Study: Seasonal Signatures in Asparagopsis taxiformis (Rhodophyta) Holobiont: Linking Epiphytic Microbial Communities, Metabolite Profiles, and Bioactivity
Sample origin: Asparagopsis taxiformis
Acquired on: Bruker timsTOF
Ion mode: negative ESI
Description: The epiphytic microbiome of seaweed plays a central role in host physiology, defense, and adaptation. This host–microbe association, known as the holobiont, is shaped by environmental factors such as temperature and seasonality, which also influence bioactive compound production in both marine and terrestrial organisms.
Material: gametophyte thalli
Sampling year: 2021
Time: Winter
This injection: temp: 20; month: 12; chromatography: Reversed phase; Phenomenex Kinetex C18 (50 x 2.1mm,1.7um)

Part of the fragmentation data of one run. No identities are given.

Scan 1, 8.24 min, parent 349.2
moz = [253.2,305.3,349.2];
rel = [23,7,100];

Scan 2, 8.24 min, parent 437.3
moz = [152.9,153.0,167.1,283.3,284.3,437.3];
rel = [13,24,11,100,21,27];

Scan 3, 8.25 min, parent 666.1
moz = [357.0,532.4,666.1];
rel = [19,19,100];

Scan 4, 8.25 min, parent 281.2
moz = [281.3];
rel = [100];

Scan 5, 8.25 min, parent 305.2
moz = [219.1,220.1,220.1,289.2,290.2,305.2];
rel = [100,24,35,40,34,93];

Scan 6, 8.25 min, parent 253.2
moz = [235.2,253.2,253.2,253.4];
rel = [1,1,100,1];

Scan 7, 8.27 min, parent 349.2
moz = [253.2,258.3,349.2];
rel = [4,2,100];

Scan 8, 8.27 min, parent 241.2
moz = [241.2];
rel = [100];

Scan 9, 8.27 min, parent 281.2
moz = [281.2,281.3];
rel = [49,100];

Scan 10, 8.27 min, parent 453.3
moz = [407.3,453.3];
rel = [50,100];

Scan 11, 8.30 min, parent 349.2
moz = [253.2,254.2,303.9,305.2,349.2,349.2];
rel = [3,2,3,2,2,100];

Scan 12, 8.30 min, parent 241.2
moz = [222.1,241.2];
rel = [6,100];

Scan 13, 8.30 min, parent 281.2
moz = [281.2];
rel = [100];

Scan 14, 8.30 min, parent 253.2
moz = [235.2,253.2];
rel = [2,100];

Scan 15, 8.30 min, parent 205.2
moz = [189.1,205.2];
rel = [4,100];

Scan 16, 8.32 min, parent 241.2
moz = [223.2,241.2];
rel = [8,100];

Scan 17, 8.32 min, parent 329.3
moz = [221.2,311.3,313.3,329.3];
rel = [7,13,6,100];

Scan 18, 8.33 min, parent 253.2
moz = [235.2,253.2];
rel = [5,100];

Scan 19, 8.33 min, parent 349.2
moz = [302.2,349.2];
rel = [7,100];

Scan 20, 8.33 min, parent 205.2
moz = [190.1,205.1,205.2];
rel = [3,2,100];

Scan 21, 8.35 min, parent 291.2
moz = [291.2];
rel = [100];

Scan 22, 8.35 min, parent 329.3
moz = [311.3,313.3,329.2,329.3];
rel = [12,15,8,100];

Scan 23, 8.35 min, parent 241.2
moz = [223.1,241.2];
rel = [5,100];

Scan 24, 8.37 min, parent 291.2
moz = [291.2];
rel = [100];

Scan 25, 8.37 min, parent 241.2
moz = [127.8,241.2];
rel = [14,100];

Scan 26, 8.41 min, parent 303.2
moz = [167.5,219.1,219.1,289.2,303.2];
rel = [29,38,56,83,100];

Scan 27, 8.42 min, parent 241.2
moz = [153.0,241.2];
rel = [5,100];

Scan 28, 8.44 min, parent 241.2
moz = [223.2,241.2,241.2];
rel = [3,3,100];

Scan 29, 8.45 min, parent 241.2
moz = [240.2,241.2,241.2];
rel = [1,100,1];

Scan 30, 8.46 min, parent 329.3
moz = [221.2,311.3,311.3,313.3,329.3];
rel = [4,6,3,4,100];

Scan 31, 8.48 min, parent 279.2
moz = [279.2];
rel = [100];

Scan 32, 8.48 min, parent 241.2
moz = [123.0,241.2];
rel = [2,100];

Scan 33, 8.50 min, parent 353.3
moz = [335.3,353.3];
rel = [6,100];

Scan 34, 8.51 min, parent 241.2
moz = [154.9,241.2];
rel = [5,100];

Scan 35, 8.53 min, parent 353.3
moz = [227.2,353.3,353.4];
rel = [5,100,6];

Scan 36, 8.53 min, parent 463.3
moz = [126.9,463.3];
rel = [23,100];

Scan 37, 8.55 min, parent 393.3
moz = [393.3];
rel = [100];

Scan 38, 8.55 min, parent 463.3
moz = [126.9,301.2,463.3];
rel = [19,25,100];

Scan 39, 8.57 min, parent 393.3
moz = [393.3];
rel = [100];

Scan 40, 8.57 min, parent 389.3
moz = [329.3];
rel = [100];

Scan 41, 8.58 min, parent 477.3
moz = [477.3];
rel = [100];

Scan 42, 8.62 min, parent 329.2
moz = [313.3,329.2,329.3];
rel = [5,21,100];

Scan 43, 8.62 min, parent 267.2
moz = [206.2,267.2];
rel = [44,100];

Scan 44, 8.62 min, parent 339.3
moz = [254.3,279.2,280.2,297.3,301.2];
rel = [28,100,38,22,18];

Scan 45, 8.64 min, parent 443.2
moz = [365.2,367.3];
rel = [100,89];

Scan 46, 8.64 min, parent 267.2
moz = [267.2];
rel = [100];

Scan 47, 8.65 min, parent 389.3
moz = [236.1,329.3,389.3,389.3];
rel = [74,86,100,100];

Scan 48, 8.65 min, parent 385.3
moz = [301.2];
rel = [100];

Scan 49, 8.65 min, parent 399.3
moz = [199.2,302.2,339.3];
rel = [56,79,100];

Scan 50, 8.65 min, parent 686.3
moz = [254.8,363.2,365.2,641.6];
rel = [56,53,84,100];

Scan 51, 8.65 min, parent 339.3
moz = [279.2,280.2,297.3,339.3];
rel = [100,18,20,16];

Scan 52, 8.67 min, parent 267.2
moz = [267.2];
rel = [100];

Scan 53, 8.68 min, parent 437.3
moz = [265.2,317.2,437.3];
rel = [16,12,100];

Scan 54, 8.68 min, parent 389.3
moz = [329.3];
rel = [100];

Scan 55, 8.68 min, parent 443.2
moz = [319.2,426.1];
rel = [58,100];

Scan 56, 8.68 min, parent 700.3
moz = [265.0,312.3,313.3,496.3,512.7,641.6,642.6];
rel = [15,45,29,12,13,100,23];

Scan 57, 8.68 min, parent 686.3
moz = [126.9,130.9,179.1];
rel = [100,56,36];

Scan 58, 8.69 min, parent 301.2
moz = [168.1,182.6,223.1,241.2,255.2,301.2];
rel = [1,1,2,4,2,100];

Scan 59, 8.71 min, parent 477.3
moz = [477.3];
rel = [100];

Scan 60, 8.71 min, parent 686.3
moz = [126.9,179.1,180.1,256.2,312.3,641.6];
rel = [76,100,55,54,57,97];

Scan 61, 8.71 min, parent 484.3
moz = [188.1,312.3,313.3];
rel = [12,100,19];

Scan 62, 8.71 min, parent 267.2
moz = [206.2,267.2];
rel = [10,100];

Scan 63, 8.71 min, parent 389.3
moz = [228.2];
rel = [100];
